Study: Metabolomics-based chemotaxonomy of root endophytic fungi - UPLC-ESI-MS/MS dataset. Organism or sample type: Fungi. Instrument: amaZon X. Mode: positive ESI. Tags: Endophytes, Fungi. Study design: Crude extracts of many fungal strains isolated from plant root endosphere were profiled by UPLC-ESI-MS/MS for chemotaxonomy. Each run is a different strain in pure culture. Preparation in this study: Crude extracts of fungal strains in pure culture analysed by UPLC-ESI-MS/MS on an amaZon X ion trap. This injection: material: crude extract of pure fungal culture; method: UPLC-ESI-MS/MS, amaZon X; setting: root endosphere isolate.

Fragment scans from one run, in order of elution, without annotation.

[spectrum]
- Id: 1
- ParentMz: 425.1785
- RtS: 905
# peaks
154.8838(15)  155.1785(14)  159.1427(8)  171.0134(11)  177.1168(9)  203.1046(15)  209.1232(9)  211.1717(17)
225.1511(8)  239.2256(23)  241.1897(9)  242.0864(8)  249.9908(10)  265.1326(29)  276.9282(8)  281.0782(18)
282.3236(8)  289.0850(9)  299.1364(10)  321.2732(10)  335.3062(11)  355.0862(8)  365.1973(10)  367.2375(19)
367.4115(9)  371.3211(21)  378.0848(9)  384.3030(10)  385.6780(14)  389.2449(38)  390.3043(16)  391.2631(23)
393.1719(17)  393.3839(8)  407.2577(100)  408.2653(42)

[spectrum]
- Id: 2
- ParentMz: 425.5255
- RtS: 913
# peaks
125.1673(2)  149.1299(2)  198.9796(3)  205.1119(6)  213.0904(3)  239.0286(5)  240.0542(2)  241.1488(5)
243.0605(7)  267.0547(3)  269.1083(2)  283.2053(8)  284.2493(4)  284.7239(3)  297.2203(3)  301.2297(3)
312.2436(2)  315.1567(2)  355.2734(6)  365.1528(5)  366.1926(3)  367.2798(100)  368.3048(31)  378.2530(3)
380.1680(2)  381.6856(2)  391.2727(2)  392.3011(3)  393.2381(4)  394.3521(3)  405.2517(3)  406.3279(6)
407.2537(18)  408.3210(7)  409.2421(2)

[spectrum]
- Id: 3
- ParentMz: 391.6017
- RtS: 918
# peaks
134.0537(15)  148.9915(43)  155.0218(7)  167.0416(14)  171.0641(6)  173.0384(25)  195.0723(10)  197.0704(9)
211.0075(6)  213.0504(17)  225.0450(6)  237.0666(20)  251.0967(8)  262.9146(6)  265.1366(100)  266.1755(81)
267.1699(35)  268.1688(25)  269.0892(7)  278.8759(16)  279.0921(7)  293.1299(16)  306.1293(6)  307.1816(25)
310.1481(9)  321.1816(25)  322.7853(7)  344.8043(10)  363.2947(8)  372.2802(38)  373.1888(42)  374.2033(8)
375.2600(7)  382.2671(6)  385.3989(6)  390.0470(9)

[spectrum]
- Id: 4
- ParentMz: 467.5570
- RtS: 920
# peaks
177.0628(14)  186.9719(10)  198.9492(20)  239.1356(83)  240.1362(12)  241.2078(17)  242.9047(10)  274.3341(9)
283.1115(100)  284.1301(11)  286.2851(16)  299.2360(50)  311.0822(34)  324.3492(9)  327.1288(13)  329.0887(9)
355.0155(92)  356.0481(24)  401.3227(35)  408.2452(10)  410.3154(11)  411.2336(19)  415.4849(13)  417.3654(13)
421.0711(15)  421.3216(19)  421.7183(9)  425.2098(10)  435.3023(14)  447.3463(11)  448.3300(23)  449.3758(28)
450.3299(20)  451.1082(14)  451.4241(20)  458.2478(15)

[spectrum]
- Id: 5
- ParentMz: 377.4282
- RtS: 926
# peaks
155.1803(6)  157.1236(9)  171.1450(3)  183.0823(14)  184.0472(3)  185.1955(6)  195.0963(7)  197.0797(8)
209.1374(4)  211.0562(7)  213.1305(10)  223.1248(10)  224.2212(3)  225.0547(4)  227.1929(6)  237.1615(9)
249.0902(8)  250.1278(4)  251.1195(50)  252.1312(15)  253.1399(29)  254.1434(7)  265.1320(8)  267.1255(4)
269.2033(10)  279.1788(10)  281.1705(4)  283.2364(21)  291.1100(5)  293.1903(100)  294.1979(20)  295.2204(7)
297.2379(18)  307.2282(14)  309.2718(5)  311.2492(3)

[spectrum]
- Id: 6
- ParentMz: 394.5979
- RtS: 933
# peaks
134.0677(100)  135.0898(16)  252.2200(5)  282.2042(6)  308.1917(4)  322.2346(29)  323.2323(44)  324.2585(10)

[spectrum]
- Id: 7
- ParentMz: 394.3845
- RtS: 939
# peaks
134.1319(24)  135.1634(2)  173.0843(4)  195.0748(2)  197.1407(2)  199.0658(11)  200.0950(2)  201.1440(2)
211.1344(10)  224.1816(2)  225.0684(5)  226.1365(2)  227.1250(3)  235.0741(2)  239.1161(4)  241.1333(4)
249.1270(2)  251.1978(8)  252.1318(3)  253.1241(5)  265.1675(6)  267.1538(25)  268.1328(100)  269.1479(41)
270.1523(7)  283.1775(3)  291.2087(4)  297.1380(2)  309.1678(5)  322.2628(7)  323.2500(11)  324.2908(2)
335.2512(15)  336.2061(7)  375.3075(5)  376.2708(2)

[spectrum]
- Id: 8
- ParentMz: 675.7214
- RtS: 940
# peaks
259.1156(7)  263.1382(18)  285.0729(13)  347.2088(2)  358.7718(4)  402.3973(4)  419.1538(67)  420.2180(14)
421.1767(7)  437.1473(5)  447.3034(4)  451.2094(2)  459.3350(4)  503.4595(4)  540.5548(3)  541.3240(100)
542.3298(31)  543.2316(4)  543.4280(6)  577.3660(2)  605.1780(6)  613.0549(3)  619.5034(4)  657.2184(10)
667.8344(4)

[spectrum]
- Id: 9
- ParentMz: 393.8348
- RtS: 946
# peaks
133.1025(3)  134.0838(64)  135.1049(5)  169.1592(2)  171.0990(3)  173.1107(3)  185.0814(3)  199.1615(5)
211.0846(8)  213.1600(4)  225.1117(3)  227.1960(2)  241.2180(4)  249.1186(3)  251.1848(5)  252.1605(4)
253.1140(3)  265.2142(5)  267.1555(20)  268.1275(100)  269.1341(35)  270.1336(5)  282.1971(3)  283.1818(5)
291.1969(5)  297.1960(3)  302.1785(3)  308.2228(3)  309.1205(7)  322.2469(26)  323.2126(20)  324.2570(3)
335.2266(10)  336.2026(8)  337.2209(6)  375.2808(5)

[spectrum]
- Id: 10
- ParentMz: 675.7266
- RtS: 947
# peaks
263.0254(34)  263.9592(13)  283.3041(13)  304.1781(13)  312.3033(18)  335.0761(41)  336.0580(16)  345.0864(12)
351.2644(19)  391.1512(19)  394.1473(17)  419.2095(42)  420.1923(37)  463.2423(19)  481.2729(15)  489.4420(12)
506.3044(20)  509.1157(25)  509.5247(18)  521.3349(15)  537.2908(23)  541.2821(100)  542.1531(17)  542.9597(13)
563.1495(16)  563.3871(15)  571.1467(13)  575.4339(21)  587.4597(15)  588.4592(15)  593.2413(13)  594.8031(40)
601.1217(13)  632.9937(13)  657.4878(38)  659.5094(23)

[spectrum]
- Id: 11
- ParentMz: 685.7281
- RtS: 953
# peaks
275.1791(38)  324.1468(24)  341.3030(31)  371.4280(16)  375.2093(21)  428.8970(25)  456.5221(29)  488.4613(14)
497.2096(31)  533.4907(23)  546.7719(15)  557.4591(14)  568.2407(30)  575.4986(39)  588.5217(15)  597.4304(14)
608.4340(36)  615.4644(26)  616.4854(43)  627.4283(34)  639.5880(17)  640.9912(32)  645.5366(35)  647.3255(57)
648.5222(24)  651.3344(51)  655.5533(12)  666.1476(29)  666.4637(39)  667.3656(100)  674.9290(36)  679.2719(31)
680.7426(12)  681.4566(37)  682.9290(30)  683.5067(57)

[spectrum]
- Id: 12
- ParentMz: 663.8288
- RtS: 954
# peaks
495.2746(22)  496.2995(14)  497.2848(2)  551.3098(83)  552.2820(35)  553.3184(4)  607.3511(100)  608.3254(31)
609.2848(2)

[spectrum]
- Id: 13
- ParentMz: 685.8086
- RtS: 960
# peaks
227.7471(54)  313.2094(47)  349.1154(28)  375.1776(27)  405.1469(49)  406.3614(8)  428.9304(30)  438.2411(69)
468.2092(45)  486.3970(90)  498.1984(2)  515.2608(100)  545.3535(3)  569.3662(28)  575.4906(42)  613.2426(76)
616.3023(34)  617.1156(15)  623.5219(19)  635.6468(48)  641.4029(29)  655.2599(4)  666.4280(46)  667.5276(75)
683.4281(59)

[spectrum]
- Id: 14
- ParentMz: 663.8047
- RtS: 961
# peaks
495.2948(23)  496.2814(12)  551.2761(75)  552.2681(35)  553.2874(5)  607.3407(100)  608.3545(29)  609.3801(3)

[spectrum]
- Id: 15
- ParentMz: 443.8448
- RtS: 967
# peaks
147.0941(6)  159.0239(4)  175.1800(5)  188.0844(3)  189.1273(3)  197.0265(3)  225.8808(3)  226.8602(7)
231.0749(3)  251.1975(5)  261.1196(23)  274.9288(3)  283.1884(5)  295.2164(4)  303.1649(7)  306.7881(16)
308.7836(13)  315.2452(4)  317.0916(4)  327.2067(8)  343.2336(17)  357.1955(6)  363.2970(4)  374.0016(5)
391.2404(5)  393.2751(25)  395.2397(4)  399.3394(6)  400.3536(4)  401.2886(19)  409.2145(15)  410.3395(5)
411.2374(8)  425.1828(12)  426.3709(6)  427.2913(100)

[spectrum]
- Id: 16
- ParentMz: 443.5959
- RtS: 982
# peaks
174.9327(14)  188.9824(11)  204.9906(11)  222.1155(14)  226.8631(42)  229.0068(16)  233.2737(11)  261.0590(100)
262.1347(28)  272.1303(13)  273.0715(15)  274.7766(15)  284.1556(13)  301.1440(19)  304.0595(22)  306.8038(75)
308.8097(59)  330.1785(12)  345.1609(20)  371.3029(12)  375.7124(11)  380.2632(14)  383.2627(10)  384.2484(12)
386.1955(12)  397.2739(22)  399.0911(12)  400.0572(13)  403.0879(12)  409.2906(15)  421.1782(33)  424.2003(16)
425.2219(35)  426.2241(27)  427.2345(35)  428.1683(11)

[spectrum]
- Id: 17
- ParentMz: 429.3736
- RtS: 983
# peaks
149.0458(10)  158.9674(8)  163.0672(37)  165.0557(100)  170.1782(8)  175.1622(13)  188.9967(11)  191.0971(16)
201.1069(23)  205.0517(14)  219.0894(14)  242.7618(12)  261.1111(38)  301.1261(18)  302.1403(16)  303.2610(10)
309.2087(19)  311.3226(36)  315.1431(19)  318.1158(8)  324.1803(8)  358.1555(8)  362.7629(23)  367.4127(9)
371.3545(8)  372.1625(9)  383.2908(15)  387.1142(9)  389.1059(9)  393.2414(9)  401.2738(23)  401.4355(9)
409.3677(41)  410.2834(23)  411.2155(39)  414.4288(9)

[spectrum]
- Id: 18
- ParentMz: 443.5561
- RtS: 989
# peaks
159.1281(6)  175.1468(6)  226.8472(17)  234.0769(14)  238.8442(8)  240.8510(8)  259.1473(7)  261.0765(100)
262.0741(9)  304.2749(6)  306.7968(45)  307.7755(8)  308.8369(34)  312.2094(8)  317.0019(16)  343.3984(7)
344.1480(8)  367.3597(12)  371.1607(10)  374.7177(6)  378.7122(6)  383.2819(13)  385.0653(12)  386.1932(9)
387.1458(7)  396.1583(6)  397.2691(12)  402.3344(6)  415.2361(13)  424.2283(7)  424.4308(10)  425.3218(23)
426.2601(28)  427.1033(10)  427.3561(10)  435.3894(11)

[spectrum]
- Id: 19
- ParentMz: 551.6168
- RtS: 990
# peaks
189.8748(21)  226.8500(30)  240.0531(22)  284.9601(28)  287.1364(98)  298.3162(23)  299.3339(29)  305.0844(30)
313.1639(33)  339.0861(34)  344.2742(41)  346.9297(27)  350.0884(24)  357.2977(43)  384.3019(27)  393.2658(29)
395.1504(21)  423.9637(36)  425.1873(37)  441.2732(25)  465.2146(100)  466.2112(40)  473.4596(26)  483.2907(32)
484.7323(39)  493.2159(48)  505.5172(21)  507.3188(46)  508.4661(25)  520.4449(30)  532.3046(40)  534.6876(57)
535.4557(23)  537.3344(28)  541.3678(22)  541.8043(25)

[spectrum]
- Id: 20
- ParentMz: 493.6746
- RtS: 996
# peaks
269.0921(14)  270.1186(4)  381.2589(100)  382.2546(23)  383.2306(4)

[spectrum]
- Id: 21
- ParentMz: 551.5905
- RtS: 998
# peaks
215.1467(18)  271.1276(29)  280.2007(23)  287.1325(34)  296.2211(19)  298.3603(69)  339.0760(35)  341.3223(24)
361.8656(24)  365.1967(19)  368.3987(19)  383.2181(23)  393.2198(19)  402.6981(20)  415.2021(42)  416.8658(24)
425.2554(67)  463.2798(24)  465.2620(100)  466.1917(27)  477.1941(25)  481.6738(25)  483.1960(25)  484.6653(19)
485.2571(18)  487.0229(18)  493.4102(26)  505.2907(38)  511.2212(19)  521.1926(27)  532.4839(54)  533.2790(65)
534.5308(63)  535.4104(30)  548.6467(19)  549.4382(18)

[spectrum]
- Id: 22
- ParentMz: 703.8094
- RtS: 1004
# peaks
244.0530(3)  263.0560(7)  263.1978(3)  284.9445(4)  313.1714(4)  316.9905(4)  386.1781(3)  419.0963(43)
419.3594(3)  420.1075(12)  421.1155(3)  430.8343(6)  489.3029(2)  529.3347(2)  533.4282(3)  534.7719(3)
542.2716(2)  556.2414(2)  562.3655(3)  566.2104(4)  566.8502(4)  568.6792(4)  569.3492(100)  570.3659(27)
571.3878(7)  577.5166(2)  613.1798(4)  634.7100(4)  641.6497(2)  648.8033(2)  655.1157(3)  659.2430(5)
669.3971(3)  672.9630(4)  686.9283(3)

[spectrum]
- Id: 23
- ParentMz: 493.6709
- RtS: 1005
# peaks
181.9776(2)  243.1187(2)  259.1474(2)  269.0762(12)  279.1099(2)  323.7167(3)  324.8111(3)  337.0133(3)
379.1245(2)  381.2676(100)  382.2542(28)  383.2878(4)  420.2938(4)  424.7485(3)  426.7363(2)  441.4292(3)
442.4102(2)  446.1586(2)  448.1295(3)  449.4233(2)  450.4868(3)  452.3273(3)  459.2440(2)  474.3048(3)
475.4179(4)  484.3246(3)

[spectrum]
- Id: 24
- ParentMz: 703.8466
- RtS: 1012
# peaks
263.1282(9)  264.1576(10)  335.2405(11)  419.1311(40)  420.1227(9)  450.7718(9)  467.2598(8)  498.7043(10)
515.3350(9)  531.2812(8)  533.2885(11)  560.2432(11)  561.3031(11)  566.7241(26)  569.3369(100)  570.3123(24)
577.3696(12)  578.0887(10)  600.2769(9)  604.8538(17)  634.7067(18)  642.1316(10)  643.0870(13)  656.3674(12)
657.1070(11)  657.3432(8)  665.0846(9)  665.3845(8)  666.9599(10)  675.9948(13)  684.3929(11)  685.4725(30)
686.4546(11)  687.3065(15)  694.4446(7)  701.4595(16)

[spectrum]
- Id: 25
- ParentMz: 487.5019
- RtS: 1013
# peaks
189.0796(16)  203.1782(16)  218.9183(10)  269.1718(12)  304.1168(8)  305.0934(100)  306.1253(10)  307.0825(10)
311.3541(13)  319.0734(8)  337.1293(19)  345.1340(13)  352.7607(11)  358.8968(10)  366.0531(9)  371.0448(8)
400.1780(8)  412.2530(9)  413.1422(21)  414.2145(12)  416.2936(18)  420.1819(14)  429.3198(15)  439.3513(11)
441.3390(12)  444.3323(9)  445.3049(8)  457.4304(10)  467.3675(12)  468.2068(10)  469.3721(12)  470.3965(12)
471.2435(44)  476.2285(11)  485.2355(16)  485.4253(12)

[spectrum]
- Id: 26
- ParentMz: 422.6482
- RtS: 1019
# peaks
120.1512(2)  134.1039(14)  148.0746(13)  162.1728(3)  195.0736(9)  239.1061(3)  252.1405(3)  296.2403(3)
322.2458(9)  323.2509(2)  336.2485(100)  337.2555(25)  338.3191(5)  350.2148(11)  351.2644(8)  352.7800(2)
364.2937(4)  376.9763(3)  377.2180(2)

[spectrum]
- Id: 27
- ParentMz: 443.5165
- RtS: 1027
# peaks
177.0843(4)  182.9905(5)  226.8785(11)  227.8939(5)  253.0843(8)  258.0893(4)  260.7454(7)  261.0922(100)
262.1458(4)  275.0676(6)  281.1277(4)  298.7405(6)  306.8369(62)  308.8072(37)  309.2852(4)  339.1163(7)
342.2457(5)  343.2493(4)  361.3343(9)  365.3987(5)  374.3497(6)  374.7922(14)  376.7007(5)  376.8868(5)
383.2279(4)  385.2119(8)  397.0562(11)  398.2607(7)  398.8824(5)  415.1473(4)  423.1964(8)  425.1998(4)
425.4003(4)  427.2598(10)  441.2904(10)  442.0091(5)

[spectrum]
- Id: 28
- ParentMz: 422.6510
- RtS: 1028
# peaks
134.1310(9)  148.1089(13)  176.1423(3)  195.0941(14)  239.1144(4)  296.2249(4)  321.1649(2)  322.2410(14)
323.2119(3)  336.2561(100)  337.2784(30)  338.2275(3)  350.2292(10)  351.2349(6)  352.6932(3)  364.3080(2)
376.8901(3)  377.2824(8)  378.3207(2)

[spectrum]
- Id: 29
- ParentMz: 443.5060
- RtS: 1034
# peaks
158.8140(8)  191.0036(6)  226.8729(17)  246.1638(5)  254.9913(4)  260.7103(13)  261.0997(100)  262.8077(10)
271.1083(5)  274.7540(6)  295.1621(9)  306.8134(87)  307.8036(4)  308.7895(49)  311.3345(7)  315.1144(4)
329.1468(9)  368.0792(4)  373.7539(7)  374.0836(5)  375.7766(8)  376.6872(5)  376.9146(5)  379.6780(5)
383.1193(4)  385.2294(7)  399.1808(6)  400.3723(4)  417.0845(7)  422.0807(6)  423.3478(5)  424.3514(5)
425.2021(8)  426.2906(5)  426.9676(5)  431.2406(8)

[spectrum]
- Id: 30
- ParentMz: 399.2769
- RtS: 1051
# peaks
130.1225(55)  131.1747(47)  145.0566(9)  147.0434(12)  199.0120(10)  200.1550(12)  202.1891(10)  212.1469(8)
217.0836(55)  218.9280(9)  228.1444(10)  237.1783(9)  240.2292(10)  244.2576(8)  249.8129(11)  271.0801(11)
283.1155(9)  285.2533(15)  296.2261(10)  297.7735(8)  298.9307(22)  311.9301(8)  313.0777(8)  328.2838(13)
335.7099(10)  336.2068(14)  341.3173(100)  342.3559(30)  352.1419(14)  365.1629(14)  367.1780(13)  369.8983(18)
374.1812(12)  381.2580(28)  382.2290(16)  397.4706(48)

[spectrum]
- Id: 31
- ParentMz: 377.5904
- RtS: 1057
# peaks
155.0916(3)  157.1313(3)  183.1111(14)  185.0569(4)  195.1082(5)  197.0848(6)  199.0564(11)  209.0577(8)
211.0275(4)  213.1540(13)  214.2081(4)  223.1156(6)  225.1012(5)  227.1401(10)  237.1800(9)  239.1889(4)
251.1369(44)  252.0227(4)  253.1941(21)  254.1945(5)  265.1546(6)  269.1975(13)  279.1716(5)  283.2481(14)
284.2927(5)  293.1883(100)  294.2222(22)  295.1823(4)  297.2206(15)  307.2116(25)  308.1712(4)  308.8309(9)
311.0259(5)  311.2306(6)  321.1695(4)  335.2496(7)

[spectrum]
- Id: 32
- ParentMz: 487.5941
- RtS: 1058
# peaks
173.1167(9)  177.0696(10)  180.9109(10)  191.0323(8)  201.0494(8)  219.0516(17)  237.0981(10)  257.0913(9)
287.2630(9)  305.1490(100)  315.1123(13)  319.0703(13)  330.1736(11)  337.0905(19)  352.7581(20)  355.7423(13)
381.2278(8)  387.0830(13)  389.0358(10)  395.1666(8)  396.6707(9)  413.2125(40)  414.1259(15)  415.2141(28)
417.6877(14)  420.8104(33)  427.3058(11)  441.3958(14)  445.2983(9)  467.4091(12)  468.2075(13)  469.3695(11)
470.3029(11)  471.2979(33)  478.9175(11)  485.3999(17)

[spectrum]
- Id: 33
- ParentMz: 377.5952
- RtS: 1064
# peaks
183.0800(8)  184.1347(5)  185.1400(8)  195.1176(5)  197.0990(5)  199.1439(6)  209.2391(4)  211.0809(4)
213.1179(4)  223.1042(6)  227.1802(6)  228.1327(3)  237.1298(6)  239.0601(4)  251.1323(34)  252.1585(10)
253.1278(25)  254.1343(4)  265.0801(5)  269.1611(11)  279.3434(3)  281.1270(3)  283.2493(25)  284.1938(3)
291.1085(4)  293.1974(100)  294.1936(19)  297.1946(14)  298.1670(4)  307.2179(15)  307.8279(4)  308.8350(16)
311.0870(5)  311.2430(3)  321.2152(6)  335.2766(6)

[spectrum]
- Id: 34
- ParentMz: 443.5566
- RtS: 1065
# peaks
183.1468(3)  202.8647(3)  222.2410(3)  226.2379(3)  226.8601(25)  246.9383(4)  261.0779(39)  262.7800(7)
279.1508(3)  302.2148(3)  305.0851(5)  306.8147(100)  308.1047(6)  308.8007(35)  310.3666(4)  311.2722(4)
319.1771(3)  327.1712(4)  338.0457(5)  373.1602(7)  374.3586(7)  374.7567(9)  376.8629(5)  379.2865(4)
386.0891(4)  387.8306(4)  399.9014(3)  401.2209(4)  410.7094(6)  415.1435(4)  423.2785(3)  424.1742(3)
425.0852(3)  425.2908(6)  427.1420(6)  432.9924(3)

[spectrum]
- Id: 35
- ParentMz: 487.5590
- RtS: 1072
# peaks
218.0286(27)  218.8552(22)  234.8562(21)  260.9966(25)  274.9662(18)  305.0936(100)  312.2390(19)  317.1002(20)
337.1040(54)  338.0875(23)  338.7074(36)  339.1939(40)  344.1558(21)  345.1495(44)  347.6684(37)  357.1982(22)
358.1740(25)  371.1505(47)  372.9818(17)  388.8673(25)  395.8619(23)  413.1176(100)  414.1692(43)  415.1981(95)
421.6781(16)  445.4605(18)  445.7209(22)  466.1748(21)  468.4230(34)  469.0760(26)  470.0138(18)  471.1555(17)
476.3777(26)  477.1305(38)  479.8974(20)  483.0668(19)

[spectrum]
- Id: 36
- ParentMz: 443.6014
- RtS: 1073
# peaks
185.0855(9)  226.8833(25)  261.0993(42)  262.1124(15)  295.0864(11)  296.7623(13)  300.2093(10)  306.8082(100)
308.8118(17)  315.1318(11)  329.1176(9)  343.0532(10)  345.1205(9)  374.9137(11)  378.7201(9)  383.4288(8)
397.0287(11)  397.6653(14)  398.1566(8)  401.1865(12)  401.7464(9)  402.7036(8)  413.6740(14)  418.4328(9)
420.7187(13)  421.4028(12)  421.7173(10)  422.9151(9)  423.3727(19)  424.0034(16)  425.2150(41)  426.1011(19)
427.2864(9)  429.2411(8)  432.7568(9)  433.8047(10)

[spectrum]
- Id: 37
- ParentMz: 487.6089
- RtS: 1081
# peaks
181.0297(13)  222.9904(13)  305.1107(23)  318.0988(12)  331.1423(12)  337.0891(37)  339.1663(40)  340.1198(15)
345.2136(23)  358.0719(15)  359.1771(19)  371.0810(27)  395.2354(13)  407.8065(22)  413.1917(100)  414.1190(27)
415.1815(50)  423.6956(17)  430.3020(12)  446.7749(13)  462.6578(24)  463.1291(21)  463.6586(17)  465.0030(27)
465.5035(13)  465.7955(16)  466.7851(17)  467.2752(18)  469.3478(17)  470.1493(16)  471.2884(16)  477.3728(13)
480.2191(14)  485.0076(16)  485.5748(14)  486.0674(15)

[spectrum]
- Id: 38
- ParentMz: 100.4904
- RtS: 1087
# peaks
100.4262(100)

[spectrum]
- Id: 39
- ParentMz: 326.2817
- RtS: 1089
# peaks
186.2399(100)  192.0399(6)  232.9545(32)  301.8600(19)  302.7123(21)  303.8380(16)  306.3585(7)  306.8073(9)
310.0633(10)  310.7717(8)  311.0584(7)  321.9108(18)  322.7909(13)  324.1636(7)  324.6854(18)

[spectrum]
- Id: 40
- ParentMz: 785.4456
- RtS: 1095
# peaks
285.0749(31)  375.3032(31)  487.2091(97)  502.3684(29)  503.2952(30)  522.6313(28)  577.4982(35)  599.5067(100)
600.4507(40)  616.9910(35)  627.4913(36)  647.5535(37)  683.9919(29)  705.3661(34)  724.7445(27)  725.2634(31)
737.1801(32)  739.2012(58)  740.6047(33)  741.6411(27)  742.4595(35)  744.9589(49)  748.5039(42)  749.5910(32)
758.1083(27)  761.5267(42)  764.8773(43)  765.5280(79)  765.9845(29)  766.3652(33)  766.8870(32)  767.1252(27)
767.4694(71)  771.3657(27)  772.8888(29)  783.5562(56)
